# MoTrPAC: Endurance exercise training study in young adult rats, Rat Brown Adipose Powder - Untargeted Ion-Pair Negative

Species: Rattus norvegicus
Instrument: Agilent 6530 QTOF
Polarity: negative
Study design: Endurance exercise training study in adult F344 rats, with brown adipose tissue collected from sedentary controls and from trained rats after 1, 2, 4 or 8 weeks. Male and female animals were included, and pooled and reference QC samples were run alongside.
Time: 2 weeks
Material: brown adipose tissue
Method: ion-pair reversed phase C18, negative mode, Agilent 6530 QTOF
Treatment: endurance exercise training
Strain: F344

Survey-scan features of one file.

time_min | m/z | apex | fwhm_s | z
8.49 | 682.126 | 3.1e3 | 3 | -
8.49 | 680.113 | 2.5e3 | 3 | -
8.51 | 507.020 | 5.4e3 | 11 | 1
8.51 | 360.072 | 3.5e3 | 8 | -
8.51 | 730.120 | 2.2e3 | 7 | -
8.51 | 1185.086 | 2.2e3 | 10 | -
8.53 | 504.045 | 9.7e3 | 10 | 1
8.53 | 368.038 | 7.5e3 | 9 | 1
8.53 | 709.122 | 5.4e3 | 11 | 1
8.53 | 509.994 | 5.4e3 | 12 | 1
8.53 | 1169.123 | 5.1e3 | 10 | 1
8.53 | 1096.103 | 5.0e3 | 7 | 1
8.53 | 461.997 | 5.0e3 | 9 | 1
8.53 | 526.027 | 4.9e3 | 10 | -
8.53 | 1163.104 | 4.8e3 | 9 | -
8.53 | 707.136 | 4.5e3 | 7 | -
8.53 | 1100.117 | 4.1e3 | 9 | -
8.53 | 896.618 | 3.7e3 | 6 | 1
8.53 | 670.093 | 3.5e3 | 8 | 1
8.53 | 1160.140 | 3.0e3 | 8 | 1
8.53 | 464.974 | 2.9e3 | 10 | -
8.53 | 532.043 | 2.8e3 | 12 | 1
8.53 | 63.455 | 2.6e3 | 4 | -
8.53 | 749.039 | 2.2e3 | 7 | 1
8.53 | 1017.155 | 2.1e3 | 6 | -
8.54 | 794.060 | 9.5e3 | 8 | 1
8.54 | 793.045 | 8.9e3 | 7 | -
8.54 | 791.087 | 7.1e3 | 8 | 1
8.54 | 1062.666 | 7.0e3 | 7 | 1
8.54 | 513.037 | 6.7e3 | 11 | -
8.54 | 78.960 | 6.7e3 | 7 | -
8.54 | 737.084 | 5.3e3 | 7 | 1
8.54 | 443.987 | 5.0e3 | 7 | -
8.54 | 1070.151 | 4.4e3 | 6 | 2
8.54 | 885.626 | 3.9e3 | 5 | 2
8.54 | 96.970 | 3.8e3 | 7 | -
8.54 | 899.626 | 3.8e3 | 7 | -
8.54 | 1081.140 | 3.7e3 | 7 | 2
8.54 | 1059.158 | 3.7e3 | 5 | 2
8.54 | 1077.183 | 3.1e3 | 7 | -
8.54 | 1054.199 | 2.5e3 | 6 | -
8.54 | 59.960 | 2.5e3 | 4 | -
8.54 | 61.697 | 2.4e3 | 5 | -
8.54 | 1118.084 | 2.1e3 | 9 | 1
8.56 | 300.107 | 8.1e3 | 7 | -
8.56 | 1073.157 | 4.4e3 | 6 | 2
8.56 | 816.043 | 3.7e3 | 9 | 1
8.56 | 211.002 | 3.4e3 | 9 | -
8.56 | 888.633 | 3.3e3 | 6 | 2
8.56 | 459.197 | 3.2e3 | 5 | -
8.56 | 672.126 | 3.2e3 | 6 | -
8.56 | 1140.107 | 3.2e3 | 7 | 1
8.56 | 666.109 | 3.1e3 | 5 | -
8.56 | 530.960 | 2.5e3 | 13 | -
8.56 | 316.072 | 2.4e3 | 8 | -
8.56 | 88.041 | 2.2e3 | 6 | -
8.56 | 376.093 | 2.1e3 | 7 | -
8.56 | 382.109 | 2.1e3 | 6 | -
8.58 | 325.108 | 8.4e3 | 5 | -
8.58 | 450.041 | 5.9e3 | 11 | 1
8.58 | 815.028 | 4.8e3 | 8 | -
8.58 | 146.083 | 4.3e3 | 6 | -
8.58 | 801.082 | 4.2e3 | 10 | 1
8.58 | 274.023 | 3.2e3 | 7 | -
8.58 | 1162.089 | 2.9e3 | 9 | -
8.58 | 529.003 | 2.9e3 | 11 | -
8.58 | 132.924 | 2.8e3 | 37 | -
8.58 | 1164.104 | 2.6e3 | 10 | -
8.58 | 722.195 | 2.6e3 | 4 | -
8.58 | 1084.648 | 2.2e3 | 7 | 1
8.59 | 510.061 | 6.8e3 | 11 | 1
8.59 | 130.944 | 5.2e3 | 35 | -
8.59 | 813.074 | 5.0e3 | 9 | -
8.59 | 438.127 | 3.3e3 | 7 | -
8.59 | 1182.121 | 2.4e3 | 9 | -
8.61 | 885.056 | 5.5e3 | 8 | 1
8.61 | 879.040 | 3.5e3 | 12 | 1
8.61 | 453.016 | 3.2e3 | 10 | -
8.61 | 594.972 | 2.7e3 | 24 | -
8.61 | 535.018 | 2.2e3 | 14 | -
8.61 | 835.057 | 2.1e3 | 8 | -
8.61 | 964.017 | 2.1e3 | 13 | -
8.63 | 656.175 | 8.0e3 | 6 | 1
8.63 | 1011.311 | 3.6e3 | 14 | 1
8.63 | 546.065 | 3.2e3 | 5 | -
8.63 | 970.034 | 2.6e3 | 13 | 1
8.64 | 410.044 | 1.0e4 | 4 | -
8.64 | 600.989 | 4.1e3 | 18 | -
8.64 | 411.040 | 3.5e3 | 5 | -
8.64 | 407.045 | 2.4e3 | 4 | -
8.64 | 391.116 | 2.3e3 | 5 | -
8.66 | 394.091 | 1.0e4 | 6 | 1
8.66 | 222.952 | 2.8e3 | 26 | -
8.66 | 685.967 | 2.6e3 | 22 | 1
8.69 | 855.227 | 2.4e3 | 6 | 1
8.73 | 161.914 | 5.0e3 | 24 | -
8.73 | 59.015 | 3.9e3 | 33 | -
8.74 | 299.007 | 3.4e3 | 26 | -
8.74 | 381.009 | 3.0e3 | 24 | -
8.74 | 115.921 | 2.2e3 | 17 | -
8.76 | 869.215 | 3.7e3 | 7 | 1
8.78 | 234.976 | 2.2e3 | 28 | -
8.83 | 219.978 | 4.2e3 | 25 | -
8.83 | 243.900 | 2.2e3 | 19 | -
8.83 | 383.984 | 2.1e3 | 24 | -
8.88 | 141.017 | 3.8e3 | 26 | -
8.89 | 280.159 | 2.7e3 | 28 | -
8.96 | 225.927 | 5.8e3 | 23 | -
8.96 | 124.984 | 3.3e3 | 17 | -
8.96 | 571.854 | 2.5e3 | 17 | -
8.98 | 143.992 | 4.0e3 | 24 | -
8.98 | 245.035 | 3.3e3 | 8 | -
8.98 | 486.877 | 2.4e3 | 18 | -
8.98 | 413.024 | 2.1e3 | 5 | -
8.99 | 328.045 | 8.0e3 | 5 | 1
8.99 | 582.192 | 3.9e3 | 5 | 1
9.03 | 980.189 | 5.6e3 | 10 | 1
9.03 | 940.201 | 3.8e3 | 5 | 1
9.03 | 734.067 | 3.4e3 | 10 | -
9.03 | 671.075 | 2.9e3 | 10 | -
9.03 | 756.052 | 2.1e3 | 10 | -
9.03 | 1002.171 | 2.1e3 | 10 | 1
9.04 | 740.086 | 3.8e3 | 10 | -
9.04 | 845.362 | 2.7e3 | 5 | 1
9.04 | 731.102 | 2.1e3 | 10 | 1
9.06 | 667.065 | 6.4e3 | 8 | 1
9.06 | 305.069 | 3.2e3 | 6 | -
9.06 | 713.072 | 2.8e3 | 8 | 1
9.06 | 939.202 | 2.2e3 | 8 | 2
9.08 | 844.359 | 3.0e3 | 8 | -
9.08 | 733.053 | 2.3e3 | 9 | -
9.08 | 730.059 | 2.1e3 | 8 | -
9.11 | 1007.239 | 5.0e3 | 5 | 1
9.11 | 762.068 | 2.4e3 | 9 | -
9.11 | 741.088 | 2.1e3 | 8 | -
9.13 | 1029.220 | 3.9e3 | 4 | 1
9.13 | 1166.273 | 3.8e3 | 5 | 1
9.13 | 1188.255 | 3.3e3 | 5 | 1
9.13 | 683.109 | 2.4e3 | 5 | -
9.14 | 576.105 | 5.7e3 | 5 | 1
9.14 | 677.090 | 2.4e3 | 9 | -
9.16 | 257.028 | 8.4e3 | 4 | -
9.16 | 117.020 | 6.5e3 | 5 | -
9.16 | 485.102 | 4.2e3 | 6 | -
9.18 | 1033.216 | 1.0e4 | 3 | 1
9.18 | 824.180 | 4.7e3 | 3 | -
9.18 | 338.067 | 4.6e3 | 5 | -
9.19 | 350.038 | 5.4e3 | 4 | -
9.19 | 198.918 | 3.2e3 | 9 | -
9.19 | 459.013 | 2.3e3 | 10 | -
9.19 | 1043.695 | 2.2e3 | 7 | 2
9.21 | 304.061 | 5.4e3 | 7 | -
9.21 | 308.004 | 4.2e3 | 8 | -
9.21 | 1093.125 | 2.8e3 | 8 | -
9.23 | 341.085 | 9.1e3 | 4 | -
9.23 | 854.127 | 9.0e3 | 7 | 1
9.23 | 1194.864 | 7.1e3 | 5 | 1
9.23 | 923.102 | 6.7e3 | 7 | 1
9.23 | 1150.688 | 4.9e3 | 5 | 1
9.23 | 120.981 | 4.7e3 | 8 | -
9.23 | 1124.514 | 3.8e3 | 4 | -
9.23 | 1185.241 | 3.6e3 | 6 | 1
9.23 | 1195.532 | 3.5e3 | 5 | -
9.23 | 730.076 | 3.2e3 | 8 | -
9.23 | 1151.186 | 3.2e3 | 5 | -
9.23 | 158.925 | 2.5e3 | 6 | -
9.23 | 387.973 | 2.5e3 | 6 | -
9.23 | 883.115 | 2.3e3 | 5 | -
9.23 | 1134.136 | 2.2e3 | 7 | -
9.24 | 1195.198 | 7.0e3 | 5 | -
9.24 | 629.135 | 5.3e3 | 7 | 1
9.24 | 1045.169 | 4.6e3 | 5 | 2
9.24 | 536.070 | 4.2e3 | 7 | 1
9.24 | 939.652 | 4.1e3 | 5 | 1
9.24 | 1124.853 | 3.7e3 | 4 | -
9.24 | 1125.184 | 2.8e3 | 6 | -
9.24 | 271.984 | 2.8e3 | 7 | -
9.24 | 483.021 | 2.8e3 | 7 | -
9.24 | 1073.148 | 2.8e3 | 7 | -
9.24 | 967.627 | 2.2e3 | 7 | -
9.24 | 940.151 | 2.2e3 | 5 | -
9.24 | 974.204 | 2.2e3 | 8 | -
9.26 | 1092.119 | 8.1e3 | 9 | -
9.26 | 1181.671 | 7.2e3 | 8 | 1
9.26 | 970.636 | 7.1e3 | 8 | 1
9.26 | 311.977 | 6.5e3 | 10 | -
9.26 | 670.050 | 5.4e3 | 10 | -
9.26 | 1076.657 | 5.1e3 | 8 | 1
9.26 | 519.042 | 5.0e3 | 8 | 1
9.26 | 309.954 | 5.0e3 | 10 | -
9.26 | 854.627 | 4.0e3 | 7 | -
9.26 | 971.138 | 3.8e3 | 7 | -
9.26 | 768.127 | 3.7e3 | 10 | -
9.26 | 564.062 | 2.4e3 | 7 | -
9.26 | 979.161 | 2.3e3 | 12 | 1
9.26 | 1178.663 | 2.3e3 | 6 | 1
9.26 | 522.007 | 2.2e3 | 11 | -
9.26 | 945.082 | 2.1e3 | 8 | -
9.28 | 881.085 | 7.4e3 | 9 | -
9.28 | 557.092 | 6.5e3 | 11 | 1
9.28 | 523.013 | 5.4e3 | 10 | 1
9.28 | 1182.175 | 5.1e3 | 8 | -
9.28 | 1058.148 | 3.5e3 | 7 | -
9.28 | 1192.664 | 3.2e3 | 8 | 2
9.28 | 981.628 | 2.8e3 | 9 | -
9.28 | 1087.144 | 2.7e3 | 9 | 2
9.29 | 1120.117 | 5.1e3 | 6 | 1
9.29 | 163.937 | 4.6e3 | 13 | -
9.29 | 1114.107 | 4.6e3 | 9 | 1
9.29 | 232.011 | 4.1e3 | 11 | -
9.29 | 865.314 | 3.6e3 | 9 | 1
9.29 | 506.042 | 3.4e3 | 10 | -
9.29 | 903.068 | 3.0e3 | 7 | -
9.29 | 1136.086 | 2.3e3 | 4 | -
9.31 | 824.177 | 9.9e3 | 5 | -
9.31 | 1035.212 | 8.4e3 | 5 | -
9.31 | 909.082 | 4.7e3 | 5 | -
9.31 | 181.947 | 3.9e3 | 8 | -
9.33 | 846.158 | 7.5e3 | 5 | 1
9.33 | 1057.194 | 6.1e3 | 4 | -
9.33 | 1048.125 | 5.9e3 | 5 | 1
9.33 | 295.006 | 5.5e3 | 7 | -
9.33 | 1026.142 | 4.3e3 | 4 | 1
9.33 | 528.025 | 4.3e3 | 6 | -
9.33 | 635.122 | 3.2e3 | 5 | 1
9.33 | 761.041 | 2.9e3 | 5 | -
9.34 | 837.088 | 7.4e3 | 5 | 1
9.34 | 698.117 | 5.5e3 | 4 | 1
9.34 | 1070.105 | 2.1e3 | 5 | -
9.34 | 859.069 | 2.1e3 | 5 | -
9.36 | 622.069 | 7.6e3 | 6 | 1
9.36 | 820.048 | 7.5e3 | 5 | 1
9.36 | 1009.099 | 6.4e3 | 4 | 1
9.36 | 643.117 | 5.5e3 | 5 | -
9.36 | 987.119 | 4.8e3 | 5 | 1
9.36 | 626.052 | 4.0e3 | 6 | 1
9.36 | 1031.083 | 3.8e3 | 5 | 1
9.36 | 689.048 | 2.8e3 | 6 | -
9.36 | 665.991 | 2.5e3 | 8 | -
9.36 | 669.031 | 2.1e3 | 6 | -
9.38 | 1153.084 | 6.6e3 | 5 | 1
9.38 | 672.007 | 5.7e3 | 7 | 1
9.38 | 1170.124 | 5.0e3 | 4 | -
9.38 | 133.014 | 5.0e3 | 5 | -
9.38 | 1050.127 | 4.5e3 | 8 | 1
9.38 | 1028.143 | 3.0e3 | 6 | 1
9.38 | 1072.108 | 2.9e3 | 9 | -
9.38 | 1192.103 | 2.7e3 | 4 | 1
9.38 | 1175.066 | 2.3e3 | 5 | 1
9.39 | 650.030 | 3.5e3 | 8 | 1
9.39 | 817.111 | 3.3e3 | 7 | 1
9.39 | 946.051 | 2.1e3 | 8 | 1
9.41 | 861.073 | 8.7e3 | 9 | -
9.41 | 706.000 | 4.0e3 | 6 | -
9.41 | 644.030 | 2.9e3 | 6 | 1
9.43 | 691.051 | 1.1e4 | 8 | 1
9.43 | 707.016 | 6.6e3 | 7 | 1
9.43 | 710.058 | 4.0e3 | 7 | -
9.43 | 704.041 | 3.1e3 | 6 | 1
9.43 | 726.031 | 2.9e3 | 7 | -
9.43 | 953.137 | 2.3e3 | 8 | 1
9.43 | 839.287 | 2.1e3 | 6 | -
9.44 | 798.011 | 6.0e3 | 7 | 1
9.44 | 1142.118 | 3.9e3 | 4 | 1
9.44 | 1164.100 | 2.6e3 | 6 | -
9.46 | 614.127 | 3.4e3 | 6 | 1
9.46 | 882.988 | 3.1e3 | 7 | 1
9.46 | 524.112 | 2.8e3 | 5 | -
9.46 | 791.993 | 2.5e3 | 7 | 1
9.48 | 386.034 | 8.3e3 | 6 | 1
9.48 | 174.041 | 4.4e3 | 6 | -
9.48 | 620.014 | 2.3e3 | 5 | -
9.49 | 259.019 | 2.5e3 | 6 | -
9.51 | 141.017 | 3.3e3 | 14 | -
9.51 | 698.122 | 2.9e3 | 7 | -
9.53 | 354.044 | 4.7e3 | 8 | 1
9.53 | 272.089 | 4.2e3 | 6 | -
9.53 | 217.004 | 3.7e3 | 39 | -
9.54 | 673.053 | 7.6e3 | 6 | 1
9.54 | 799.109 | 3.0e3 | 6 | -
9.54 | 821.091 | 2.8e3 | 5 | 1
9.54 | 843.075 | 2.2e3 | 5 | 1
9.56 | 467.092 | 4.1e3 | 6 | -
9.56 | 695.034 | 3.5e3 | 6 | 1
9.56 | 610.056 | 3.1e3 | 7 | -
9.56 | 468.095 | 2.7e3 | 5 | -
9.58 | 618.086 | 9.4e3 | 6 | 1
9.58 | 130.945 | 2.5e3 | 32 | -
9.59 | 161.914 | 2.8e3 | 23 | -
9.59 | 401.899 | 2.3e3 | 9 | -
9.61 | 225.927 | 3.1e3 | 17 | -
9.61 | 219.978 | 2.7e3 | 19 | -
9.63 | 404.150 | 2.7e3 | 6 | -
9.64 | 791.083 | 7.3e3 | 6 | 1
9.64 | 659.009 | 4.6e3 | 6 | 1
9.64 | 743.985 | 2.8e3 | 6 | -
9.64 | 919.959 | 2.6e3 | 7 | -
9.64 | 143.992 | 2.5e3 | 23 | -
9.64 | 813.064 | 2.4e3 | 8 | 1
9.64 | 876.256 | 2.1e3 | 7 | 1
9.66 | 1161.100 | 1.0e4 | 6 | 1
9.66 | 750.002 | 7.3e3 | 6 | 1
9.66 | 682.128 | 6.1e3 | 12 | 1
9.66 | 1183.082 | 3.8e3 | 6 | 1
9.66 | 834.980 | 3.6e3 | 6 | -
9.66 | 1177.068 | 2.4e3 | 6 | -
9.66 | 662.049 | 2.4e3 | 5 | -
9.66 | 1155.085 | 2.3e3 | 5 | 1
9.66 | 905.128 | 2.2e3 | 5 | 1
9.68 | 590.091 | 9.5e3 | 8 | 1
9.68 | 788.068 | 5.9e3 | 6 | 1
9.69 | 1001.088 | 6.3e3 | 5 | -
9.69 | 1023.071 | 4.3e3 | 5 | -
9.69 | 1045.053 | 2.6e3 | 4 | 1
9.69 | 135.030 | 2.3e3 | 5 | -
9.71 | 526.995 | 3.7e3 | 7 | 1
9.73 | 245.023 | 3.9e3 | 5 | -
9.73 | 160.045 | 3.8e3 | 5 | -
9.73 | 678.098 | 2.9e3 | 5 | 1
9.74 | 369.277 | 3.4e3 | 10 | 1
9.74 | 487.974 | 3.1e3 | 6 | -
9.74 | 424.979 | 2.2e3 | 5 | -
9.76 | 137.038 | 3.8e3 | 5 | -
9.76 | 119.036 | 2.8e3 | 6 | -
9.78 | 59.015 | 7.4e3 | 11 | -
9.78 | 849.028 | 4.3e3 | 4 | -
9.78 | 953.103 | 4.1e3 | 4 | -
9.78 | 442.064 | 3.7e3 | 4 | -
9.78 | 928.060 | 3.5e3 | 4 | -
9.78 | 375.226 | 2.1e3 | 6 | -
9.79 | 764.051 | 9.5e3 | 4 | 1
9.79 | 457.017 | 2.7e3 | 5 | -
9.79 | 843.022 | 2.6e3 | 7 | -
9.79 | 184.986 | 2.4e3 | 7 | -
9.81 | 455.058 | 1.0e4 | 5 | -
9.81 | 1057.951 | 5.9e3 | 4 | -
9.81 | 670.047 | 3.9e3 | 4 | 1
9.81 | 692.030 | 2.7e3 | 4 | -
9.81 | 193.171 | 2.1e3 | 20 | -
9.83 | 216.910 | 2.7e3 | 4 | -
9.83 | 709.112 | 2.5e3 | 6 | -
9.84 | 194.928 | 9.5e3 | 6 | -
9.84 | 904.016 | 8.0e3 | 5 | -
9.84 | 1001.983 | 4.7e3 | 4 | -
9.84 | 1121.933 | 2.3e3 | 4 | -
9.86 | 806.048 | 7.4e3 | 5 | 1
9.86 | 765.066 | 3.3e3 | 4 | -
9.86 | 800.035 | 3.3e3 | 4 | -
9.86 | 760.069 | 3.2e3 | 5 | 1
9.86 | 925.998 | 2.6e3 | 4 | -
9.88 | 1004.112 | 8.8e3 | 5 | 1
9.88 | 771.076 | 6.8e3 | 5 | 1
9.88 | 662.102 | 5.7e3 | 6 | 1
9.88 | 696.144 | 5.5e3 | 14 | -
9.88 | 1017.961 | 4.6e3 | 4 | -
9.88 | 540.053 | 3.5e3 | 7 | -
9.88 | 424.125 | 3.0e3 | 5 | 1
9.88 | 1124.064 | 2.8e3 | 3 | -
9.88 | 768.102 | 2.2e3 | 5 | -
9.88 | 749.094 | 2.2e3 | 6 | -
9.89 | 1026.095 | 5.2e3 | 4 | 1
9.89 | 1189.112 | 3.3e3 | 4 | -
9.89 | 725.097 | 2.6e3 | 6 | 1
9.89 | 567.956 | 2.2e3 | 5 | -
9.91 | 1135.111 | 9.3e3 | 5 | 1
9.91 | 545.973 | 4.7e3 | 7 | 1
9.91 | 973.002 | 4.4e3 | 6 | 1
9.91 | 657.058 | 4.1e3 | 7 | -
9.91 | 1169.098 | 3.5e3 | 7 | 1
9.91 | 1089.129 | 3.2e3 | 5 | 1
9.91 | 1129.098 | 3.1e3 | 4 | 1
9.91 | 1157.090 | 2.6e3 | 4 | 1
9.91 | 951.018 | 2.6e3 | 4 | -
9.91 | 360.971 | 2.2e3 | 5 | -
9.92 | 788.000 | 8.2e3 | 6 | 1
9.92 | 1021.091 | 6.8e3 | 6 | 1
9.92 | 441.041 | 4.9e3 | 7 | -
9.92 | 530.007 | 4.8e3 | 7 | -
9.92 | 1193.049 | 4.5e3 | 5 | 1
9.92 | 868.070 | 3.8e3 | 5 | -
9.92 | 594.062 | 3.7e3 | 6 | 1
9.92 | 905.964 | 3.3e3 | 5 | 1
9.92 | 525.949 | 3.2e3 | 6 | -
9.92 | 809.983 | 2.1e3 | 7 | -
9.94 | 918.998 | 5.6e3 | 6 | 1
9.94 | 891.004 | 5.2e3 | 5 | -
9.94 | 526.966 | 4.3e3 | 7 | -
9.94 | 912.983 | 3.2e3 | 5 | 1
9.94 | 637.058 | 3.1e3 | 6 | 1
9.94 | 1043.073 | 2.6e3 | 5 | 1
9.94 | 773.085 | 2.2e3 | 8 | 1
9.96 | 980.932 | 3.7e3 | 6 | 1
9.96 | 553.902 | 2.6e3 | 7 | -
9.96 | 1003.974 | 2.5e3 | 7 | 1
9.96 | 978.932 | 2.4e3 | 6 | 1
9.96 | 547.910 | 2.2e3 | 4 | -
9.96 | 551.902 | 2.1e3 | 8 | -
9.97 | 780.034 | 4.7e3 | 6 | 1
9.97 | 617.961 | 4.3e3 | 13 | 1
9.99 | 353.005 | 4.2e3 | 5 | -
